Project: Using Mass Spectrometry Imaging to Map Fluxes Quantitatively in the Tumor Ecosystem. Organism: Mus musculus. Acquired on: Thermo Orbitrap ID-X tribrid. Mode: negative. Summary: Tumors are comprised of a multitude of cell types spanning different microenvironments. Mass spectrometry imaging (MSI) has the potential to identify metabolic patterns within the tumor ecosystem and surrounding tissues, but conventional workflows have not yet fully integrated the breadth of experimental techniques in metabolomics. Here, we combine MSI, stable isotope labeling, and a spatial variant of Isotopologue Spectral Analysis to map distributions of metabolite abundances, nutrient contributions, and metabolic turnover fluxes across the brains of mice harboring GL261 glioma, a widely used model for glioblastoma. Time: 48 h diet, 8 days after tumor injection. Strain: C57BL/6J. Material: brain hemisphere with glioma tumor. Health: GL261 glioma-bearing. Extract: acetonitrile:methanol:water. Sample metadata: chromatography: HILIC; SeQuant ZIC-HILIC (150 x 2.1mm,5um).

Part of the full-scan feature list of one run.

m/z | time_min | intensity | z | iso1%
327.233 | 0.72 | 5.2e6 | 1 | 25
885.549 | 0.72 | 1.7e6 | 1 | 51
255.229 | 0.72 | 1.3e6 | 1 | 9
305.248 | 0.72 | 5.9e5 | 1 | 16
311.169 | 0.72 | 5.6e5 | 1 | 24
325.184 | 0.72 | 5.4e5 | 1 | 18
857.518 | 0.72 | 4.8e5 | 1 | 56
331.264 | 0.72 | 4.7e5 | 1 | 25
255.227 | 0.72 | 4.3e5 | 1 | 27
309.280 | 0.72 | 3.1e5 | 1 | 24
447.134 | 0.72 | 3.0e5 | 1 | 21
329.270 | 0.72 | 2.6e5 | 1 | 30
329.248 | 0.72 | 2.6e5 | 1 | 29
269.249 | 0.72 | 2.2e5 | 1 | 21
832.513 | 0.72 | 2.2e5 | 1 | 53
297.153 | 0.72 | 2.1e5 | 1 | 16
301.238 | 0.72 | 2.1e5 | 1 | 23
307.264 | 0.72 | 2.0e5 | 1 | 31
265.148 | 0.72 | 1.9e5 | 1 | 25
882.526 | 0.72 | 1.6e5 | - | -
298.943 | 0.72 | 1.5e5 | - | -
92.726 | 0.72 | 1.0e5 | - | -
277.218 | 0.72 | 1.0e5 | - | -
607.472 | 0.72 | 9.8e4 | - | -
881.516 | 0.72 | 9.5e4 | - | -
279.228 | 0.72 | 9.2e4 | - | -
878.496 | 0.72 | 9.1e4 | - | -
865.499 | 0.72 | 8.3e4 | 1 | 78
75.808 | 0.72 | 7.9e4 | - | -
773.533 | 0.72 | 7.7e4 | - | -
349.238 | 0.72 | 7.5e4 | - | -
92.727 | 0.72 | 6.8e4 | - | -
70.816 | 0.72 | 6.2e4 | - | -
297.243 | 0.72 | 5.3e4 | - | -
509.289 | 0.72 | 5.2e4 | - | -
559.473 | 0.72 | 4.9e4 | - | -
299.259 | 0.72 | 4.6e4 | - | -
267.233 | 0.72 | 4.0e4 | - | -
255.233 | 0.75 | 1.9e7 | 1 | 17
293.176 | 0.75 | 7.2e6 | 1 | 16
279.233 | 0.75 | 1.6e6 | 1 | 20
253.218 | 0.75 | 9.1e5 | 1 | 14
313.238 | 0.75 | 3.6e5 | 1 | 16
239.129 | 0.75 | 3.5e5 | 1 | 17
199.170 | 0.75 | 2.5e5 | - | -
248.080 | 0.75 | 1.6e5 | 2 | 28
301.217 | 0.75 | 1.3e5 | 1 | 29
220.147 | 0.75 | 1.2e5 | - | -
241.218 | 0.75 | 1.2e5 | - | -
327.224 | 0.75 | 9.8e4 | - | -
282.247 | 0.75 | 9.0e4 | - | -
766.538 | 0.75 | 8.7e4 | 1 | 51
774.544 | 0.75 | 8.6e4 | 1 | 57
309.171 | 0.75 | 6.7e4 | - | -
173.496 | 0.75 | 6.6e4 | - | -
225.186 | 0.75 | 4.9e4 | - | -
269.213 | 0.75 | 4.7e4 | - | -
239.165 | 0.75 | 4.5e4 | - | -
236.106 | 0.77 | 9.5e5 | 1 | 16
221.155 | 0.77 | 6.5e5 | 1 | 13
293.171 | 0.77 | 6.2e5 | 1 | 15
227.202 | 0.77 | 4.9e5 | 1 | 15
697.291 | 0.77 | 2.1e5 | 1 | 38
213.186 | 0.77 | 2.0e5 | 1 | 18
790.540 | 0.77 | 1.9e5 | 1 | 46
762.507 | 0.77 | 1.3e5 | 1 | 36
185.155 | 0.77 | 1.3e5 | - | -
171.137 | 0.77 | 1.2e5 | - | -
746.513 | 0.77 | 1.0e5 | - | -
157.120 | 0.77 | 8.7e4 | - | -
200.174 | 0.77 | 6.6e4 | - | -
750.541 | 0.77 | 5.6e4 | - | -
213.150 | 0.77 | 5.6e4 | - | -
241.072 | 0.77 | 5.3e4 | - | -
271.228 | 0.77 | 5.3e4 | - | -
241.181 | 0.77 | 5.1e4 | - | -
722.514 | 0.77 | 4.3e4 | 1 | 54
187.134 | 0.77 | 4.2e4 | - | -
764.523 | 0.77 | 4.0e4 | - | -
223.170 | 0.77 | 4.0e4 | - | -
197.155 | 0.77 | 3.5e4 | - | -
158.127 | 0.80 | 6.6e5 | 1 | 3
820.570 | 0.80 | 2.0e5 | 1 | 58
155.108 | 0.80 | 9.0e4 | - | -
866.555 | 0.80 | 7.1e4 | 1 | 49
173.118 | 0.80 | 6.5e4 | - | -
205.160 | 0.83 | 6.4e5 | 1 | 13
681.295 | 0.83 | 1.7e5 | 1 | 31
842.556 | 0.83 | 8.9e4 | - | -
619.289 | 0.83 | 7.7e4 | - | -
285.222 | 0.83 | 7.5e4 | 1 | 17
568.268 | 0.83 | 5.7e4 | - | -
177.092 | 0.83 | 5.1e4 | - | -
794.552 | 0.83 | 5.0e4 | 1 | 54
870.587 | 0.83 | 4.6e4 | 1 | 61
599.319 | 0.83 | 4.5e4 | 1 | 45
285.126 | 0.83 | 4.1e4 | - | -
818.552 | 0.83 | 4.0e4 | - | -
165.092 | 0.83 | 3.9e4 | - | -
804.577 | 0.83 | 3.9e4 | 1 | 51
